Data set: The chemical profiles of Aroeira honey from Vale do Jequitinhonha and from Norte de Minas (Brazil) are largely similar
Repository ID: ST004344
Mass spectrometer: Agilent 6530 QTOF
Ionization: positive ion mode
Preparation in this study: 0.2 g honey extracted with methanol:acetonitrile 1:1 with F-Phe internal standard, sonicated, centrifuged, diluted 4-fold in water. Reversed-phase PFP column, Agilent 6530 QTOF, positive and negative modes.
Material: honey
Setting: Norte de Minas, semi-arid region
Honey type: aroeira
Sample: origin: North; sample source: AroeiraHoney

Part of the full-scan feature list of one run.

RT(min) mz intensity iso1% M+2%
8.86 301.138 3.7e4 21 -
8.86 187.037 1.4e4 12 11
8.86 431.182 4.5e3 39 -
8.87 137.060 9.7e4 8 1
8.87 109.065 5.6e4 11 -
8.87 165.055 4.9e4 12 -
8.87 249.008 2.0e4 12 3
8.87 585.128 1.9e4 30 11
8.87 385.060 1.6e4 23 -
8.87 184.029 8.7e3 22 -
8.87 170.031 7.9e3 25 -
8.87 188.987 7.5e3 - -
8.87 567.118 5.0e3 36 -
8.88 227.030 1.2e4 13 -
8.88 221.013 9.3e3 15 -
8.88 102.005 9.2e3 - -
8.88 121.059 5.0e3 - -
8.88 208.990 4.5e3 - -
8.89 233.030 7.9e3 - -
8.90 303.135 1.9e5 17 3
8.90 285.124 2.4e4 18 -
8.90 289.127 1.6e4 15 4
8.90 195.093 6.6e3 - -
8.91 144.081 6.0e4 13 -
8.91 132.081 2.0e4 13 -
8.96 349.184 2.2e4 20 -
8.98 146.061 3.5e5 10 1
9.01 211.131 2.2e4 13 -
9.02 227.126 7.8e3 15 -
9.03 130.159 5.2e4 10 -
9.03 333.146 1.2e4 21 -
9.06 299.103 5.4e3 24 -
9.09 303.135 1.9e5 17 3
9.09 285.124 1.9e4 24 -
9.10 195.092 6.3e3 13 -
9.12 121.052 7.6e3 - -
9.17 209.115 9.4e3 - -
9.17 244.097 2.0e4 17 -
9.17 227.126 5.5e3 - -
9.18 379.150 5.2e3 - -
